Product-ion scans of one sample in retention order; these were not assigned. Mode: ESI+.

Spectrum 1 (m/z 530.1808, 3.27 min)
{"x": [482.0755,511.0927,334.1565,512.0297,498.9842,483.0365,512.9982,494.1117,514.0302,498.0335,336.1117,468.0779,467.1157,499.9674,335.1108,251.1102,478.1557,470.1140,481.0265,493.0161,469.0731,466.1035,495.1041,514.9788,410.0229,320.0184,454.0180,480.0976],
 "intensity": [100,72,61,56,42,36,29,29,26,22,21,20,19,19,18,17,17,16,16,15,15,15,15,14,14,14,14,13]}

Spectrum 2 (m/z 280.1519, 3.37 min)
{"x": [180.0163,153.0255,182.0587,262.1095,260.9946,208.1114,248.9966,148.0461,233.1079,261.1682,150.0067,205.0553,160.9799,202.0746,248.0816,264.9254,263.1138,220.0939,260.0843,177.0284,230.0034,137.0877,231.1039,109.0171,188.0979,142.0101,186.9964,235.0889],
 "intensity": [100,11,11,8,7,5,5,4,4,4,4,4,3,3,3,3,3,3,3,3,3,3,3,2,2,2,2,2]}

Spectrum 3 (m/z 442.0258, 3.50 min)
{"x": [424.0440,422.0330,370.0342,425.1353,395.0329,423.0635,369.0483,410.0953,412.0233,418.9080,396.1035,368.0108,383.0417,404.1024,314.0129,398.1098,351.9962,298.0426,422.2471,358.0786,411.3281,380.0381,312.0346,401.9741,406.0164,326.1058,353.0771,363.0121],
 "intensity": [100,47,33,31,29,28,22,18,14,14,13,13,13,13,13,13,11,11,11,10,10,10,10,10,9,9,9,9]}

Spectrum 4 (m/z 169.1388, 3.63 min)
{"x": [149.0750,108.9919,152.0531,105.0845],
 "intensity": [100,82,75,50]}

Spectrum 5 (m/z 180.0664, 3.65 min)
{"x": [160.0163,153.0253,160.9882,107.0851,120.1456,150.0214,151.0949,136.1695,162.0033,159.0133],
 "intensity": [100,50,24,18,12,9,9,9,8,7]}

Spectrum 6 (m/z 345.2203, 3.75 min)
{"x": [313.0587,314.0458,169.0522,327.1140,328.1182,326.0665,221.0531,170.0454,311.0599,282.9688,285.0043],
 "intensity": [100,19,17,8,4,4,2,2,1,1,1]}

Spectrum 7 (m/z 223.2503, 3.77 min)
{"x": [151.0348,205.0402,191.0479,193.0515,164.0543,179.0925,163.0213,177.1359,187.0201,123.0527,189.1136,147.1512,178.0824,203.0874,194.1111,161.1347,203.9853,164.1345,162.0456,181.0407,121.9902,195.0900,186.0909,137.0672,121.1501,163.1753,105.0516,145.0392],
 "intensity": [100,52,46,37,20,16,15,11,9,9,6,6,6,6,5,5,5,4,4,4,4,4,3,3,3,3,3,2]}

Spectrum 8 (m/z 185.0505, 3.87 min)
{"x": [164.9822,140.9674,137.0451,174.0531,141.8631,139.0221,137.1816,166.9587,146.9905,182.8939,123.1195,109.0831],
 "intensity": [100,49,37,23,18,18,11,10,9,9,5,5]}

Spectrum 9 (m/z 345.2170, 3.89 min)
{"x": [313.0862,325.1227,327.1107,259.1443,307.1095,326.1637,267.1976,314.0848,287.0587,309.1560,199.1261,169.0335,285.0813,257.0914,181.0686,301.0436,265.0589,260.1167,244.1062,197.1471,328.1703,261.0958,243.0196,283.0597,227.1552,310.1280,263.1965,308.2065],
 "intensity": [100,98,47,29,27,27,20,17,15,12,11,10,10,10,10,9,8,8,8,8,8,8,8,8,7,7,7,7]}

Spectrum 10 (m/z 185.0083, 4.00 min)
{"x": [165.0194,151.0531,167.0185,154.9028,168.1470,140.0219,121.1330,178.8662,137.0775,161.9713,141.9740,144.0523,109.1067],
 "intensity": [100,52,45,37,29,27,23,21,19,18,18,15,14]}

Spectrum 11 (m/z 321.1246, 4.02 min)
{"x": [290.0616,303.1055,301.0767,202.0341,304.1256,302.0689,283.1176,259.0725,176.0322,205.0132,190.0150,285.1411,273.0936,254.9906,260.0759,162.0273,247.0542,178.0513,287.1085,243.0367,258.0680,185.0905,202.9399,275.0674,284.0549,277.0896,267.0327,177.0368],
 "intensity": [100,60,45,40,23,21,18,17,16,13,12,10,8,8,8,7,7,6,6,6,6,6,5,5,5,5,5,5]}

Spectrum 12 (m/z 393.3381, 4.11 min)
{"x": [300.0867,375.0807,216.0085,361.0693,301.0806,376.1183,343.0724,362.0520,377.1908,217.1269,333.0612,204.0623,359.1126,246.0005,357.1837,358.1416,352.0099,344.1519,318.1780,323.1180,347.9280,271.0531,315.1351,378.1815,356.9174,317.1720,304.0127,230.0676],
 "intensity": [100,47,34,25,21,11,8,5,4,4,3,3,2,2,2,2,2,2,1,1,1,1,1,1,1,1,1,1]}

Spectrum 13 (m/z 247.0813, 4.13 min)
{"x": [229.0658,201.0337,161.0770,205.1034,147.0346,217.1076,187.0548,177.0823,219.0952,185.0825,203.1425,145.0395,199.0919,227.1319,183.1274,149.0311,159.0883,163.0689,148.0231,119.1250,157.0409,200.0313,217.9781,133.1126,120.0717,227.9934,143.0389,189.0918],
 "intensity": [100,77,71,48,47,39,36,35,34,31,28,27,26,26,25,25,22,21,20,20,19,18,17,17,15,13,12,12]}

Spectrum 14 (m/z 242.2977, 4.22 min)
{"x": [224.1097,154.0997,123.1253,109.0004,121.1208,107.0614,124.0843,135.1241,181.1363,168.1157,116.0534,163.1443,136.0529,162.9390,108.0404,111.0528,125.1450],
 "intensity": [100,63,37,22,18,16,15,13,12,8,8,8,8,5,5,3,3]}

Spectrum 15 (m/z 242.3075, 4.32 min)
{"x": [223.0111,224.1623,140.0834,180.9944,183.1473,154.1477,109.1308,152.0066,142.1505,121.1065,125.0531,141.9594,222.0215,123.1142,107.0809,205.1237,195.0212,206.0827,163.1885,206.9905,135.1457,213.0828,125.9268,153.8649,187.0800],
 "intensity": [100,82,32,30,25,25,23,15,15,14,13,11,9,9,8,8,6,5,5,4,4,3,2,2,2]}

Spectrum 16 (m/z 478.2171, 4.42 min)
{"x": [368.1054,434.1152,460.1368,459.2531,407.1048,284.0280,406.0999,382.0546,435.1021,461.0958,381.1551,369.0691,364.0826,285.0285,268.0118,266.0114,432.0842,448.0522,408.1509,458.1491,286.0123,416.0508,358.2444,388.0419,283.0798,366.0525,272.1079,417.0863],
 "intensity": [100,78,51,40,37,31,29,26,23,23,17,16,15,15,15,14,11,11,11,10,8,8,8,7,7,7,7,6]}

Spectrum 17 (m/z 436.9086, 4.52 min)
{"x": [417.1360,418.1456,391.1693,419.1594,420.1678,399.0824,392.1871,293.0544,381.1707,305.0741,337.0695,303.0009,275.0918,401.1788,400.1305,321.0974,373.1432,266.1413,402.1486,399.3158,331.2508,330.0596,376.2188,405.1734,349.1177,340.0880,357.2231,383.2859],
 "intensity": [100,26,21,21,7,6,5,5,5,4,3,3,3,3,3,2,2,2,2,2,2,2,2,2,2,2,2,2]}

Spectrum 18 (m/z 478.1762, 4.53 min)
{"x": [434.1201,459.1603,460.1080,461.0149,458.1600,441.1372,406.1063,407.1524,447.1342,435.1079,443.1772,268.0685,431.1932,461.6981,368.0868,442.1532,414.0806,430.2138,416.0010,374.0273,449.0882,418.1515,448.0814,388.1278,354.0106,446.0504,433.6841,381.9919],
 "intensity": [100,96,85,55,39,29,27,24,21,20,19,18,17,17,16,16,15,14,14,13,13,13,13,12,12,12,12,11]}

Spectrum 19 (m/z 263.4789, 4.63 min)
{"x": [245.0917,139.0388,217.1598,149.0747,203.0763,231.9746,121.0375,199.1205,125.0823,164.9808,227.0374,216.0392,205.9236,185.0872,109.0842,107.0924,177.0650,246.0876,159.0533,175.0745,244.0738,235.0027,214.0169,173.1055,205.0741,221.1074,204.0584,189.9987],
 "intensity": [100,27,24,24,24,15,10,9,9,9,9,8,7,7,7,7,6,6,6,5,5,5,5,5,4,4,4,4]}

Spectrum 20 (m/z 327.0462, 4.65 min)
{"x": [307.0786,308.1164,309.1111,255.0640,279.1046,237.0406,280.1262,297.1205,242.1998,189.0809,289.0889,281.1363,211.1141,187.1174,225.1474,295.0825,249.1662,291.1261,253.1041,241.1149,239.1106,159.1028,212.0378,269.0200,265.0822,310.1053,268.0914,266.0398],
 "intensity": [100,62,36,31,28,22,18,16,16,14,14,14,14,14,13,13,12,11,11,10,10,9,9,9,9,9,9,8]}

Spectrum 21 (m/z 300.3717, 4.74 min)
{"x": [184.0925,224.1388,282.1536,123.0689,167.1137,240.1854,185.1119,268.1471,140.1434,166.1432,183.0403,110.0831,179.1145,136.1403,281.0363,283.2294,279.8421,151.0914,225.0885,109.0509,198.2376,223.2696,107.0733,220.9318,115.0909,112.1377],
 "intensity": [100,24,20,15,11,10,9,8,5,5,5,4,4,4,3,3,3,2,2,2,1,1,1,1,1,1]}

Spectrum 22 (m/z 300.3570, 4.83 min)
{"x": [184.0841,224.1735,123.1182,282.1915,240.1486,185.0860,281.0807,167.0749,109.0779,110.0169,140.1217,166.1778,264.1155,179.1874,221.0448,159.0531,154.0661,162.0678,183.1019,142.1183,222.0532,141.1485,283.0608,190.0218,182.8450,225.2160,268.0532,207.2488],
 "intensity": [100,31,17,15,10,8,7,7,6,6,5,5,4,4,4,3,3,3,3,3,3,3,3,3,2,2,2,2]}

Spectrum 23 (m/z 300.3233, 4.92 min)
{"x": [184.1111,280.0698,282.1647,224.1896,281.0660,123.0770,283.0354,240.1368,180.0427,166.1145,167.1234,268.1477,183.1104,263.0677,185.0796,140.0424,222.2011,255.1046,179.1194,139.0435,265.1406,110.0034,238.0827,181.1446,273.0376,240.9683,151.1756,259.0258],
 "intensity": [100,67,31,22,19,17,16,14,14,13,12,8,8,7,6,6,5,5,5,5,4,4,4,4,4,3,3,3]}

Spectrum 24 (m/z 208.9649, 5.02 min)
{"x": [161.1005,189.0779,179.1071,165.0604,135.0364,146.9989,109.1287,126.9906,152.9905,123.1037,149.0799,171.0219,148.0026,150.9512,136.0217,165.1731,190.0404,180.1156,167.1396,151.9278,137.0862,156.1154,163.1357,151.1277,139.0222,128.0190,133.1141,119.1469],
 "intensity": [100,97,85,72,38,36,29,25,24,22,21,19,19,18,18,17,14,14,14,13,13,13,12,11,9,9,9,8]}

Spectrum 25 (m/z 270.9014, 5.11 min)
{"x": [211.0634,251.1220,243.0779,225.0724,253.0719,223.1270,183.1108,199.0598,227.0651,241.1575,252.0670,197.1075,207.0704,209.1550,224.1078,155.0457,211.9922,201.0658,242.0977,229.0142,226.1499,210.0619,235.1137,215.1582,200.0650,233.2363,262.0530,157.1625],
 "intensity": [100,59,52,46,38,36,27,22,22,17,12,11,8,7,6,6,6,4,4,4,3,3,3,3,2,2,2,2]}

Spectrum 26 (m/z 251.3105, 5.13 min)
{"x": [209.0797,233.0957,207.0657,219.0892,141.0289,232.0073,231.0990,111.1410,139.0526,177.1100,195.0480,203.0523,205.0341,175.0574,189.0517,173.1143,215.0313,223.0538,193.1365,180.9950,210.0816,208.0423,167.0506,221.0178,117.0225,216.9660,157.1197,131.0672],
 "intensity": [100,28,17,17,16,7,7,7,6,5,5,5,4,4,4,3,3,3,3,3,2,2,2,2,2,2,2,2]}

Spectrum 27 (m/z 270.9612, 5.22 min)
{"x": [235.1115,253.1138,251.0802,149.0563,211.0389,252.0932,243.0633,223.1158,225.1142,227.0944,217.1003,241.0854,199.0971,183.0641,197.1553,233.0877,236.1615,205.1152,224.2476,121.0816,222.0591,167.0435,178.9497,207.2523,155.0638,191.0718,215.1308,221.0820],
 "intensity": [100,90,71,68,61,48,35,33,26,23,21,17,17,14,10,6,6,6,6,6,5,5,5,5,5,5,4,4]}

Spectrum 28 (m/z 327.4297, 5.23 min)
{"x": [309.0793,307.9659,187.0889,291.1663,299.1281,271.0568,263.1324,267.0913,145.1051,310.1733,253.1563,251.0538,249.1685,281.0474,195.0373,247.1042,265.1235,269.1280,285.1644,227.1133,213.1559,221.0761,299.9661,235.1014,239.1185,273.1193,277.9055,225.0711],
 "intensity": [100,58,36,30,25,24,20,18,15,15,14,14,13,13,12,11,10,10,10,10,9,8,7,7,7,7,6,6]}

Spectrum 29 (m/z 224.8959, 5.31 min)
{"x": [207.0770,205.0368,179.0825,147.0283,165.0725,191.0499,137.0719,193.0656,113.0512,173.0135,177.0578,181.1077,105.0962,183.0464,167.0423,109.1044,205.9816,180.1257,175.0984,195.2023,133.0462,123.1603,168.9222,139.0649,164.0842,149.1479,163.0724,151.1624],
 "intensity": [100,92,40,29,27,17,14,8,8,8,7,7,7,6,6,6,5,5,4,3,3,3,3,3,2,2,2,2]}

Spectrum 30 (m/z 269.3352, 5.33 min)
{"x": [251.0915,209.1044,207.1035,225.0769,141.0581,233.0777,219.0637,165.0746,252.0995,181.1090,175.1274,208.0745,179.0847,111.1375,195.0814,210.0628,174.1037,205.0934,177.0952,191.0760,147.1292,201.1033,139.1095,193.0960,226.0453,234.1411,173.0980,167.1093],
 "intensity": [100,57,49,36,36,30,22,16,12,11,10,9,8,8,7,6,5,5,5,4,4,4,4,4,4,3,3,3]}

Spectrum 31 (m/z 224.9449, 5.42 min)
{"x": [207.0755,205.0536,179.0213,165.0704,181.1016,193.0671,113.0825,147.0884,137.1131,183.0388,167.0494,109.0745,175.0266,206.1086,151.0134,191.0647,195.1446,149.0475,123.0454,173.0342,177.0405,105.1008,139.1200,152.0299,111.1194,161.1491,191.9656,121.1071],
 "intensity": [100,97,33,33,15,15,10,10,9,9,9,8,7,7,6,6,6,6,5,5,5,4,4,4,3,2,2,2]}

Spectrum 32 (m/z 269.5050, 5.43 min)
{"x": [251.0703,209.0670,141.0349,207.0918,225.0814,233.0765,219.0423,252.0318,165.1034,205.0470,111.1397,181.0360,174.0598,210.1043,175.1147,179.0908,195.1080,223.0816,201.0541,208.0186,138.9946,149.0160,172.9977,190.9937,226.0312,194.1245,177.0567,142.0415],
 "intensity": [100,40,39,34,29,26,17,12,11,10,10,9,8,6,5,5,5,4,4,4,4,4,2,2,2,2,2,2]}

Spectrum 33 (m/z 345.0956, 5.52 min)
{"x": [325.1384,327.1315,271.1152,309.1534,326.1296,287.0887,299.1485,221.0837,297.1827,307.1216,269.1708,203.0723,219.0376,231.1062,283.1136,285.1094,225.1259,229.1833,245.0605,265.1536,243.0866,273.1152,237.1451,255.0993,257.1179,281.1530,211.1003,289.0513],
 "intensity": [100,97,41,30,24,22,19,18,17,17,16,15,15,14,14,13,13,12,12,12,11,11,11,11,11,11,10,10]}

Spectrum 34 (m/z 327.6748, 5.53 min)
{"x": [309.1492,281.1791,291.1623,249.1255,308.1421,187.1252,267.1113,185.1502,299.1637,221.0671,251.1198,310.1909,210.0843,273.1526,243.0471,225.0918,271.0927,145.0815,239.0519,263.1072,253.1074,235.1399,213.1607,292.0776,211.1014,265.0114,173.0424,183.1044],
 "intensity": [100,41,34,31,28,25,24,23,23,21,18,17,16,16,15,15,14,12,11,11,11,10,10,10,10,9,9,9]}

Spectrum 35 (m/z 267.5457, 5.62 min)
{"x": [225.0557,139.0432,207.0528,224.0473,167.0552,226.0655,208.0853,165.0680,193.1132,111.0973,248.9904,181.0019,205.0524,179.0474,192.0531,237.0469,221.1925,168.1571,123.0060,235.0726,105.0839,140.0400,219.0521,151.0799,209.0541,109.1275,223.0365,121.1149],
 "intensity": [100,28,28,21,19,13,6,5,4,4,3,3,2,2,2,2,2,2,2,2,1,1,1,1,1,1,1,1]}

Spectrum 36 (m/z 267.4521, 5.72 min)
{"x": [225.0477,207.0845,139.0267,167.0254,221.0690,249.0359,224.0070,205.0551,193.0707,165.0455,231.1342,111.0536,181.0853,208.0826,179.0295,219.0214,203.1772,222.1262,191.2336,248.0178,225.9799,192.1109,145.0550,238.0318,175.0316,196.9895,128.1585,161.0286],
 "intensity": [100,58,39,30,26,24,14,11,9,7,7,6,6,6,6,5,5,5,4,4,4,4,4,4,4,3,3,3]}

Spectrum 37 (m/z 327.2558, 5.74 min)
{"x": [309.1300,249.1010,291.1460,281.1572,253.1315,310.1511,239.0981,267.1255,221.1281,263.1770,273.1087,187.1568,211.1043,299.1571,225.1176,207.0830,265.1060,197.1241,282.1787,237.1752,235.0753,292.1721,271.1431,183.1176,213.1642,250.1464,247.0982,254.1628],
 "intensity": [100,45,42,41,30,22,21,19,19,19,18,18,15,14,12,11,11,11,11,10,10,10,10,10,9,9,9,8]}

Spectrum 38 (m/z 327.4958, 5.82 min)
{"x": [187.1554,309.1352,291.1492,145.1198,249.1136,267.1087,263.1321,253.1045,310.1895,273.1077,271.0997,281.1370,221.1044,225.0735,213.1946,185.1646,131.1147,188.1356,292.0792,201.1317,219.1069,254.1028,251.0883,299.1129,235.0698,197.0758,247.0968,199.0914],
 "intensity": [100,94,49,33,26,26,24,23,23,19,18,18,13,13,13,13,12,12,12,10,9,9,8,8,8,8,7,7]}

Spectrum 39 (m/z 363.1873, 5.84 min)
{"x": [343.1350,345.1558,287.1601,344.1507,325.1608,327.1675,221.1526,219.0192,299.1320,203.0384,317.1785,245.1440,249.1145,315.1578,121.1204,305.1727,326.1611,301.1350,247.1038,263.0639,275.1616,201.1236,319.1254,231.0671,189.0248,331.0991,215.2025,257.1539],
 "intensity": [100,76,36,35,31,25,22,17,16,15,14,14,12,11,11,11,10,10,10,10,10,9,9,9,9,9,8,8]}

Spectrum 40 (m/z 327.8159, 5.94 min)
{"x": [309.1298,187.1264,291.1174,241.1030,263.1696,249.1219,281.1805,310.1555,271.1103,267.0836,269.1477,253.0821,145.0873,213.1334,299.1727,211.0594,197.0685,225.0974,285.0967,251.0910,185.1427,239.1140,247.1770,221.1300,311.2064,235.0249,273.1528,157.1118],
 "intensity": [100,45,22,22,21,21,21,19,17,16,15,13,13,12,10,10,10,10,9,9,8,8,7,7,7,7,7,6]}

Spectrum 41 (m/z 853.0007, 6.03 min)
{"x": [706.4182,707.4079,398.2999,708.3704,399.3008,380.2747,560.3610,366.2933,588.3035],
 "intensity": [100,45,28,10,8,4,2,2,1]}

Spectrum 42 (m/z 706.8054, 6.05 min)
{"x": [560.3371,398.3290,561.3854,399.3205,562.3047,380.3084,400.3140,367.3638,382.3030,316.1468,397.9676,652.0532,384.3657,603.2991,621.0845,516.0845,406.9906,262.1154,391.2102,540.2098,687.1782,339.2093,531.1212,401.3012],
 "intensity": [100,74,42,23,4,4,3,2,2,2,2,1,1,1,1,1,1,1,1,1,1,1,1,1]}

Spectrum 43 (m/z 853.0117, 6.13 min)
{"x": [706.4644,707.4303,398.3401,708.4246,399.3366,560.4016,380.3246,834.2103,850.6348,561.3234,453.1662],
 "intensity": [100,64,25,10,6,3,2,2,2,1,1]}

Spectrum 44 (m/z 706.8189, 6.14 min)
{"x": [560.3430,398.3123,561.3290,399.3087,380.3094,407.0994,689.1685,562.2468,367.3346,257.0530,460.2042,381.3779,607.0845,366.4157,445.1782,609.0654,329.9592,253.1769,602.0540,440.3964,687.1135,688.2022,633.1780,424.0225,602.4017,605.4909,669.9908,690.0844],
 "intensity": [100,64,36,19,10,3,3,3,3,3,3,2,2,2,2,2,2,2,2,2,2,2,1,1,1,1,1,1]}

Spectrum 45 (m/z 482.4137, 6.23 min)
{"x": [464.1685,286.0300,465.1915,434.1910,446.1160,435.1592,447.1615,286.9998,463.1545,256.0214,465.8668,464.6828,393.0370,310.0876,256.8539,267.9645,448.2558,434.8396,212.0472,339.9146,466.0476,445.1778,340.3166,433.1523,368.0617,269.0731,270.0109,467.7763],
 "intensity": [100,60,57,37,18,17,15,11,9,8,5,4,3,3,3,3,2,2,2,2,2,2,2,2,1,1,1,1]}

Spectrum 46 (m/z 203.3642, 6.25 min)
{"x": [157.1092,184.1999,174.9822,158.9592,131.1154,145.1550,123.0531,147.1160,172.9583,183.0174],
 "intensity": [100,68,54,50,45,43,43,14,11,5]}

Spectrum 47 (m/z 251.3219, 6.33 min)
{"x": [205.0869,139.0162,233.0489,173.0747,177.1116,174.0641,209.0464,145.1271,167.0756,189.0804,168.0518,201.0717,191.0603,163.0704,135.1069,187.1186,218.0078,157.0620,234.0507,149.0910,190.0548,206.1152,161.1082,175.0539,159.1115,183.0572,142.0908,215.1163],
 "intensity": [100,90,90,29,24,23,23,19,18,17,13,13,10,9,9,8,8,7,7,7,5,5,5,5,4,4,4,4]}

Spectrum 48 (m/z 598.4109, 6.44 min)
{"x": [465.1089,483.0535,580.1068,442.0846,424.0984,327.0518,466.1120,484.0769,296.0573,328.0720,464.7079,358.0087,581.0930,483.6862,562.9911,443.0991,580.8663,484.8355,467.1900,549.6174,359.0556,297.0441,482.0752,519.9562,425.1621,549.9301,464.2924,549.4094],
 "intensity": [100,80,34,31,31,25,21,16,14,11,10,10,9,9,9,8,8,8,6,6,6,5,5,4,4,4,4,4]}

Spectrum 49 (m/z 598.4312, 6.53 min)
{"x": [483.0846,465.1175,580.0805,442.0837,466.1206,484.0541,424.1493,581.1030,327.9991,327.1125,296.0216,482.1278,482.5850,425.0752,579.2965,441.7076,441.1170,520.0194,549.8937,483.5569,563.0435,464.1679,549.6708,485.1252,344.0015,325.9782,463.0963,467.0473],
 "intensity": [100,97,52,35,26,25,23,19,14,14,13,12,9,8,8,7,7,7,6,6,6,5,5,5,4,4,4,4]}

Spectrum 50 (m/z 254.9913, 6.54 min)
{"x": [183.0828,235.0615,181.0392,221.0725,137.0386,207.1154,159.0905,123.0686,193.0792,236.0404,145.0912,191.0193,173.1306,237.0740,169.0596,225.0579,181.9865,175.1197,147.1005,151.0947,163.0851,195.0868,165.1103,115.1105,211.0600,189.1099,205.0669,203.1633],
 "intensity": [100,18,15,8,7,6,6,6,5,4,4,4,3,3,3,3,3,2,2,2,2,2,2,2,2,2,2,2]}

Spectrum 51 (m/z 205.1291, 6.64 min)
{"x": [185.1971,173.1163,175.0556,162.9905,119.1156,172.8657,149.1727,145.0170,176.0427,148.9479],
 "intensity": [100,89,72,71,62,38,22,7,4,2]}

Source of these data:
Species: Fungi
MS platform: amaZon X
Preparation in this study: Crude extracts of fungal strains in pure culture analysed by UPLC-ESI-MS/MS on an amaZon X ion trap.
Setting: root endosphere isolate
Material: crude extract of pure fungal culture
Method: UPLC-ESI-MS/MS, amaZon X
Data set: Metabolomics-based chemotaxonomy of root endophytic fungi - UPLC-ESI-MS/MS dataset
